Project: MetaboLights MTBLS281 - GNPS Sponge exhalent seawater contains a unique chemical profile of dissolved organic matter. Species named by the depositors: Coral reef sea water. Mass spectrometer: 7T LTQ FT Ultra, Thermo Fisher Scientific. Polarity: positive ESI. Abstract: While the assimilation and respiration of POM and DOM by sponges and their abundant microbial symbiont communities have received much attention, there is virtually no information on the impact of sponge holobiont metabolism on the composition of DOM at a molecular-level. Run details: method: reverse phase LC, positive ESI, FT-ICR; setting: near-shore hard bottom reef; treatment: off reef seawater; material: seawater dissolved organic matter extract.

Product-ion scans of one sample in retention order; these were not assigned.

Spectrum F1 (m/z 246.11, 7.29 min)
200.057 70, 202.069 125, 218.080 43, 228.092 999

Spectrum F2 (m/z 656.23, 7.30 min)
328.139 62, 482.312 56, 556.134 48, 558.004 42, 591.121 44, 594.307 97
602.294 51, 609.557 42, 610.162 42, 611.262 85, 612.274 165, 613.374 41
620.078 222, 621.588 43, 637.342 224, 638.189 999, 639.171 207, 646.671 51

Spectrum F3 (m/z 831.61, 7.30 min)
516.917 67, 646.657 65, 660.747 72, 705.202 69, 748.784 77, 751.579 118
785.079 113, 786.292 63, 787.227 248, 788.134 63, 794.715 136, 795.294 181
796.074 112, 813.140 999, 813.929 160, 815.399 72, 819.029 94, 823.107 221

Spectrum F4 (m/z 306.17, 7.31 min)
220.116 41, 232.146 50, 234.131 55, 244.069 100, 245.107 40, 246.041 101
260.102 240, 261.163 77, 262.105 159, 263.085 52, 264.241 51, 270.014 107
278.168 79, 287.134 236, 288.158 999, 289.112 178, 297.113 52

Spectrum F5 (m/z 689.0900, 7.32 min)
316.997 60, 370.263 71, 551.925 69, 608.325 59, 609.246 98, 626.158 92
627.220 74, 644.272 204, 645.352 166, 652.111 116, 653.196 125, 654.188 50
657.281 68, 670.227 739, 671.120 999, 679.246 74, 679.747 105, 680.297 120

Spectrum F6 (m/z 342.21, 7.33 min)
269.075 283, 278.990 51, 282.092 59, 296.128 80, 297.096 999, 298.167 163
300.154 100, 306.109 69, 324.040 693, 325.108 143

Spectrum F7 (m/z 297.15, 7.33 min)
102.999 103, 177.062 61, 190.992 75, 208.083 82, 218.146 70, 235.014 93
236.106 61, 250.142 70, 251.100 290, 252.032 70, 253.104 124, 254.149 49
261.123 90, 269.043 120, 278.113 318, 279.065 999, 280.090 154, 287.952 51

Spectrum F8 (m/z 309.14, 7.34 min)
247.107 108, 248.109 77, 249.149 49, 250.276 47, 262.163 75, 263.137 77
264.111 71, 265.126 999, 273.177 58, 281.098 52, 290.172 297, 291.107 679
292.101 122

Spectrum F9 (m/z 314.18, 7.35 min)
252.267 56, 254.165 122, 268.219 89, 269.107 75, 270.103 109, 278.209 137
286.117 87, 296.046 999, 297.080 794, 305.083 60

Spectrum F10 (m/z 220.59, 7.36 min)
150.140 54, 151.081 64, 160.022 83, 163.086 118, 164.119 73, 174.155 102
175.089 175, 176.087 97, 177.127 92, 178.118 99, 179.105 68, 191.151 57
192.026 164, 193.141 119, 202.119 999, 203.142 910, 204.079 154, 205.158 64

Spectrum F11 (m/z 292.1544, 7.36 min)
202.162 62, 206.163 67, 232.106 58, 245.213 51, 246.091 257, 247.225 124
248.197 130, 250.175 54, 256.098 75, 262.199 43, 264.154 66, 273.103 249
274.181 999, 275.066 132

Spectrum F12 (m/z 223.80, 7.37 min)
123.971 47, 148.940 50, 162.974 86, 164.088 94, 164.891 105, 176.955 140
178.145 130, 179.087 62, 180.002 85, 181.062 89, 182.064 69, 192.103 64
193.054 48, 195.045 93, 195.986 77, 205.072 866, 206.058 999, 207.073 61

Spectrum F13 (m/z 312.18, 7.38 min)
232.231 53, 234.100 47, 248.029 42, 250.144 240, 252.190 73, 266.142 77
268.137 96, 276.132 217, 280.255 42, 294.115 999, 295.123 116, 302.983 55
312.183 173

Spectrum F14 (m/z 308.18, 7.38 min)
206.157 48, 220.190 43, 244.210 108, 246.129 72, 248.165 153, 249.208 51
261.167 42, 262.092 231, 263.090 70, 264.087 158, 265.263 55, 272.093 88
280.069 73, 289.163 237, 290.107 999, 291.130 208

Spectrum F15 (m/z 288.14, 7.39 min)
228.123 45, 234.192 58, 242.095 50, 244.125 59, 252.155 999, 269.230 63
270.167 507

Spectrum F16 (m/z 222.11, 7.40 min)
176.059 72, 178.072 77, 203.122 121, 204.082 999

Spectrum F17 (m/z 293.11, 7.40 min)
147.030 841, 231.055 76, 232.115 45, 233.127 58, 246.082 89, 247.081 128
248.145 107, 249.145 114, 256.157 45, 257.098 61, 265.085 63, 274.159 531
275.090 999, 276.131 98

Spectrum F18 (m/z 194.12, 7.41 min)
148.014 60, 152.009 55, 165.967 82, 176.001 999, 177.019 389

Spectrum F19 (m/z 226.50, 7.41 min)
98.029 64, 137.106 42, 152.086 149, 166.082 153, 168.114 41, 170.127 60
180.048 204, 180.997 124, 184.106 77, 191.103 56, 194.150 77, 198.067 184
199.023 45, 208.086 999, 209.041 285, 210.154 41, 211.091 45, 217.044 50

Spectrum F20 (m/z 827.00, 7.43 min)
472.484 95, 727.977 102, 745.240 100, 747.257 87, 764.302 86, 765.294 243
773.149 102, 774.699 75, 780.281 108, 783.205 453, 785.977 82, 790.378 117
791.257 172, 795.219 115, 804.666 111, 808.132 999, 809.029 890, 817.250 90

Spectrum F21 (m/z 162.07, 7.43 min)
118.899 326, 119.905 999, 137.940 56

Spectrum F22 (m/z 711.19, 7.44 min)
581.353 55, 647.073 120, 649.051 78, 656.904 64, 665.297 69, 666.290 150
667.255 207, 674.138 58, 674.811 108, 675.442 134, 689.266 71, 690.071 64
692.135 319, 693.100 999, 693.787 61, 694.329 96, 701.699 135, 702.574 77

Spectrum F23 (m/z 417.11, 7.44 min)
242.993 129, 301.202 53, 337.293 45, 353.194 64, 354.196 53, 355.233 68
357.210 64, 370.125 49, 371.241 244, 372.211 141, 373.139 146, 380.124 45
381.099 103, 386.292 51, 389.148 48, 398.258 369, 399.095 999, 400.215 169

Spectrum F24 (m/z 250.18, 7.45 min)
190.038 53, 204.125 101, 206.215 70, 208.140 46, 222.065 43, 232.142 999
233.085 90

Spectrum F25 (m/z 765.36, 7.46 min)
422.966 42, 529.118 81, 538.253 54, 620.543 76, 661.863 78, 674.116 59
693.769 45, 702.289 54, 703.156 95, 716.152 44, 721.286 65, 729.022 184
742.858 92, 747.054 999, 748.196 100, 752.531 58, 756.436 92, 756.987 67

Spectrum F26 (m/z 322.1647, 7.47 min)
208.184 44, 258.158 67, 260.146 126, 262.099 94, 263.165 49, 276.117 273
277.027 44, 278.134 220, 286.079 112, 290.175 42, 304.095 999, 304.922 167
312.867 41

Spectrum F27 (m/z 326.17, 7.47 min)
262.117 41, 264.039 48, 266.110 101, 280.139 128, 282.139 113, 290.121 115
294.246 59, 308.156 999, 309.075 139

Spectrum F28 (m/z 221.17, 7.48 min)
175.064 51, 177.111 49, 192.992 50, 202.114 918, 203.124 999, 204.138 65

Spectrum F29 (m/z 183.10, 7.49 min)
122.990 75, 136.968 58, 141.861 143, 155.050 89, 165.012 999, 165.933 113

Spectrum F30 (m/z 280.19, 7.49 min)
206.186 45, 218.095 54, 220.137 127, 222.073 49, 234.133 186, 235.121 42
236.097 104, 244.101 90, 248.019 58, 252.062 61, 262.099 999, 263.046 77

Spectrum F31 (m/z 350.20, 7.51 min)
285.148 64, 286.160 54, 288.180 59, 290.172 42, 290.977 66, 304.174 107
305.042 59, 306.227 126, 314.151 77, 322.199 48, 331.247 87, 332.192 999
333.114 216

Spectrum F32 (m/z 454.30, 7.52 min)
214.129 68, 241.244 54, 269.007 334, 323.227 449, 340.098 59, 383.252 69
392.115 51, 395.263 45, 408.186 101, 409.096 92, 410.150 142, 411.220 65
418.126 171, 419.057 65, 435.290 89, 436.248 999, 437.178 339, 444.690 42

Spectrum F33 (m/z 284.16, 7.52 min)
170.037 58, 222.136 63, 224.052 61, 240.120 129, 248.106 89, 266.146 999
267.055 41

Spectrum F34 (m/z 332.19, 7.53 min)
201.181 50, 204.077 49, 242.200 49, 258.120 50, 269.075 42, 270.118 106
272.078 132, 286.080 177, 287.066 58, 288.125 221, 289.172 58, 296.051 97
297.010 42, 304.171 81, 314.133 999, 315.021 260, 322.906 46

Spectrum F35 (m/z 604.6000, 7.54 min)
524.117 44, 540.106 80, 542.193 86, 544.209 69, 550.289 50, 551.050 47
558.202 47, 559.031 51, 560.160 217, 561.213 86, 568.192 167, 569.064 150
577.610 49, 586.138 999, 587.161 771, 588.141 109, 595.251 136, 595.918 56

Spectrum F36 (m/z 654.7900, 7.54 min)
573.183 49, 590.292 51, 591.198 46, 592.078 64, 600.372 73, 605.436 54
609.171 76, 610.217 257, 611.213 142, 618.049 169, 619.243 75, 620.173 50
627.187 67, 636.173 999, 637.204 748, 638.143 84, 645.238 57, 645.775 54

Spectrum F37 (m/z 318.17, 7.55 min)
244.118 47, 256.184 94, 258.220 74, 259.018 44, 272.133 174, 274.131 271
276.078 45, 282.155 140, 290.063 69, 300.110 999, 301.118 185, 309.061 56

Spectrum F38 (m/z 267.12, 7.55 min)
178.101 250, 179.111 252, 193.078 47, 206.110 42, 207.033 48, 208.117 86
210.016 102, 211.101 48, 221.055 190, 222.031 48, 223.148 107, 231.098 69
235.086 71, 239.103 127, 248.151 81, 249.111 999, 250.013 159, 252.035 56

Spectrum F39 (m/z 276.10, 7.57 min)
174.053 66, 187.054 45, 188.086 48, 202.050 61, 204.085 48, 212.085 61
214.185 54, 216.061 90, 218.212 64, 230.041 233, 231.055 84, 232.130 153
240.076 84, 246.259 51, 248.134 81, 257.097 260, 258.155 999, 259.053 137

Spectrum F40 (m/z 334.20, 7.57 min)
236.096 357, 254.157 53, 272.220 52, 274.286 81, 288.164 212, 290.204 175
298.163 73, 302.195 45, 306.110 51, 316.137 999, 317.121 172

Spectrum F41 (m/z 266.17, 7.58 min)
178.132 999, 207.031 47, 220.138 112, 222.210 51, 234.133 42, 238.215 42
248.164 511, 249.186 42

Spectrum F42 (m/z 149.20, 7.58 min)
93.058 83, 102.954 56, 103.997 139, 106.074 65, 107.004 451, 107.885 121
108.871 356, 121.025 999, 131.128 273, 131.894 83, 134.141 95

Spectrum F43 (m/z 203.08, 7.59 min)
156.988 999, 175.142 216, 184.995 632

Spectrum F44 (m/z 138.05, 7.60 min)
68.969 115, 82.086 134, 95.983 999, 96.894 185, 109.993 442, 110.983 41
119.965 503, 121.161 50

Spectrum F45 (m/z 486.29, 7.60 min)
288.157 50, 294.180 57, 312.127 137, 383.226 185, 399.186 40, 411.197 581
440.152 81, 441.080 57, 442.226 191, 443.196 48, 450.184 126, 450.990 99
454.274 50, 467.280 89, 468.142 999, 469.097 312, 477.070 72

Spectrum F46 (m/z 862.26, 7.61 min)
365.680 71, 411.228 88, 482.339 73, 523.748 156, 624.865 195, 638.384 117
740.142 74, 762.449 103, 770.885 80, 780.346 67, 799.945 98, 817.538 164
818.091 83, 818.792 108, 842.932 212, 843.608 401, 844.177 999, 852.349 125

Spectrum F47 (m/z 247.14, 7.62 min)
186.052 42, 187.011 57, 188.011 113, 190.990 57, 200.972 119, 202.122 76
203.112 132, 204.084 42, 205.103 78, 206.065 84, 219.093 146, 228.086 95
229.077 999, 230.033 157, 232.091 60

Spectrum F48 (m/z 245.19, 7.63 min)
85.920 999, 132.098 148, 169.132 108, 175.204 50, 185.104 99, 186.137 45
199.067 339, 200.076 54, 201.188 119, 202.076 42, 203.170 97, 213.087 65
215.246 42, 216.017 53, 217.161 139, 227.040 880, 227.996 226, 236.076 77

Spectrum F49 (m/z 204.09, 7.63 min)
125.934 271, 135.048 131, 137.900 66, 158.046 100, 162.004 61, 167.990 247
169.038 182, 175.983 97, 185.956 999, 187.069 68

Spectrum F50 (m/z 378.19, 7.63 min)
259.194 385, 260.177 110, 272.268 78, 288.224 97, 290.188 67, 315.238 53
316.154 204, 317.199 81, 318.138 122, 332.164 167, 333.128 121, 334.210 279
335.201 51, 342.053 119, 350.247 66, 359.106 344, 360.132 999, 361.113 336

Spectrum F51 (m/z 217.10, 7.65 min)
144.036 999, 171.040 198, 173.024 174, 199.042 126

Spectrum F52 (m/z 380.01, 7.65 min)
274.923 58, 275.985 46, 289.975 81, 318.031 122, 334.109 119, 335.134 40
336.125 61, 344.167 42, 361.152 111, 362.056 999

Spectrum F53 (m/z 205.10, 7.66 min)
120.907 41, 126.941 76, 147.143 42, 149.004 46, 157.139 42, 159.020 691
161.072 105, 162.165 49, 163.089 204, 168.961 87, 173.107 45, 175.993 52
177.026 300, 187.019 999, 188.027 161, 190.114 55

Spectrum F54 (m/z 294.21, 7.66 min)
234.195 73, 236.138 149, 248.121 125, 250.180 102, 258.100 83, 266.138 56
275.134 41, 276.183 999, 277.121 112

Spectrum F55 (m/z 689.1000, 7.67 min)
443.276 68, 599.129 84, 609.029 140, 626.284 155, 628.811 68, 641.350 64
643.136 118, 644.400 139, 645.366 169, 652.132 95, 652.755 106, 653.279 138
656.923 102, 662.506 65, 666.809 150, 670.107 840, 671.125 999, 672.175 271

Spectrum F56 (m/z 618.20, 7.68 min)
485.339 58, 530.332 57, 538.151 75, 556.291 128, 559.144 56, 565.156 76
571.995 82, 573.253 103, 574.115 176, 582.212 205, 583.067 152, 591.019 68
599.310 302, 600.135 999, 601.120 310, 608.604 51, 609.177 93, 609.723 82

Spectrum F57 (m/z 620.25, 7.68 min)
514.301 43, 540.281 67, 545.112 51, 548.326 48, 556.200 43, 558.227 79
559.411 56, 574.155 74, 576.248 236, 577.240 71, 584.242 246, 585.265 55
588.250 43, 601.173 99, 602.114 999, 603.035 271, 610.619 119

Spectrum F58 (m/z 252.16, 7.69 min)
178.167 66, 190.074 90, 192.048 57, 206.123 147, 208.187 130, 216.064 53
234.116 999, 235.064 119, 252.157 662

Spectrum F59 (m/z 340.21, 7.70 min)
222.163 40, 264.203 631, 276.218 48, 278.183 84, 280.083 74, 282.120 634
294.221 82, 296.083 116, 304.136 224, 307.982 62, 312.217 60, 322.065 999
323.103 170, 331.384 48

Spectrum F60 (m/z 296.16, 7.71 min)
162.092 999, 204.053 42, 234.139 65, 236.187 157, 250.117 109, 252.157 55
260.143 73, 277.160 180, 278.126 815, 279.162 107

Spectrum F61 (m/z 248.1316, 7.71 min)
149.983 52, 154.985 51, 159.021 47, 166.999 243, 178.995 50, 184.038 294
187.996 58, 196.135 53, 198.074 603, 202.054 999, 203.106 71, 204.132 85
206.109 65, 219.205 48, 220.141 73, 229.073 214, 230.111 782, 231.065 120

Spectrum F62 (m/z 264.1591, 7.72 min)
113.977 69, 178.061 72, 190.102 54, 204.043 62, 218.129 193, 220.119 167
222.092 64, 228.232 64, 232.193 57, 236.145 82, 246.113 999, 247.166 151

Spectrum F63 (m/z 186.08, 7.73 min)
125.948 218, 127.021 48, 138.073 61, 140.088 177, 141.977 67, 143.894 289
155.825 45, 157.930 69, 167.976 999, 168.883 66

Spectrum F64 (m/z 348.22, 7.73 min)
260.094 51, 262.144 45, 274.229 56, 286.226 72, 288.163 66, 302.094 187
303.150 45, 304.153 143, 305.235 65, 312.144 86, 313.039 46, 320.242 57
329.186 70, 330.196 999, 331.115 236

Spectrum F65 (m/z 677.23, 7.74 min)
473.677 67, 614.914 142, 615.816 112, 617.250 58, 623.511 65, 631.316 87
632.225 265, 632.857 104, 633.463 56, 634.070 57, 641.040 133, 646.083 125
658.199 606, 659.099 999, 660.154 173, 661.899 56, 667.113 79, 668.263 80

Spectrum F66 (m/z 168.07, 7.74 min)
98.009 56, 108.073 48, 122.096 46, 123.973 81, 125.036 75, 125.970 999
137.069 41, 138.010 168, 140.048 173, 149.955 437, 151.044 138

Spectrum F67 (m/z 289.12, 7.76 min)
173.175 44, 176.144 45, 185.950 47, 210.978 50, 227.076 64, 228.055 72
229.136 128, 230.064 208, 231.127 57, 242.984 169, 244.154 131, 245.143 205
259.065 60, 260.113 63, 261.194 93, 270.114 270, 271.073 999, 272.067 135

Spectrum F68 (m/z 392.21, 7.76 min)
260.230 45, 312.204 44, 330.255 202, 332.198 47, 346.142 188, 348.047 125
356.134 90, 357.041 40, 364.167 57, 374.111 999, 375.159 164, 392.211 139

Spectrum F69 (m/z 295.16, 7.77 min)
161.970 224, 166.152 101, 208.020 61, 221.202 47, 231.173 50, 233.191 51
234.106 55, 235.149 76, 236.102 112, 249.102 105, 250.141 114, 251.075 122
259.134 83, 263.225 116, 267.129 46, 276.130 324, 277.098 999, 278.044 309

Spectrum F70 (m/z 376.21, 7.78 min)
314.219 325, 315.211 88, 330.194 122, 331.231 50, 332.205 107, 340.164 74
341.074 44, 357.191 67, 358.217 999, 359.149 289

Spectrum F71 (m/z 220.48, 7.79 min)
151.945 77, 160.108 53, 162.047 41, 163.997 42, 174.015 130, 175.120 41
175.993 112, 177.125 63, 178.049 111, 190.128 41, 192.022 159, 193.097 83
202.059 999, 203.054 536, 203.970 49, 205.011 50, 211.106 46

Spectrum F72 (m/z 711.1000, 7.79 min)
594.362 102, 605.234 84, 612.059 87, 647.376 120, 648.230 86, 649.214 125
665.133 69, 666.339 174, 667.220 109, 674.955 254, 683.446 112, 684.996 116
688.732 136, 689.419 151, 692.282 686, 693.104 999, 693.740 74, 701.248 120

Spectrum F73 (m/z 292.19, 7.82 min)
176.155 54, 190.085 46, 191.028 41, 192.053 44, 218.085 102, 220.070 49
228.164 52, 230.162 79, 232.122 98, 246.159 270, 247.059 50, 248.169 130
256.072 93, 260.037 55, 264.236 77, 273.155 53, 274.089 999, 275.216 178

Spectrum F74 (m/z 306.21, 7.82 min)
232.031 56, 233.191 42, 242.130 51, 244.128 78, 246.166 99, 247.050 41
247.956 44, 260.101 202, 261.090 94, 262.074 131, 270.082 82, 271.057 57
287.071 71, 288.144 999, 289.124 273, 296.739 50
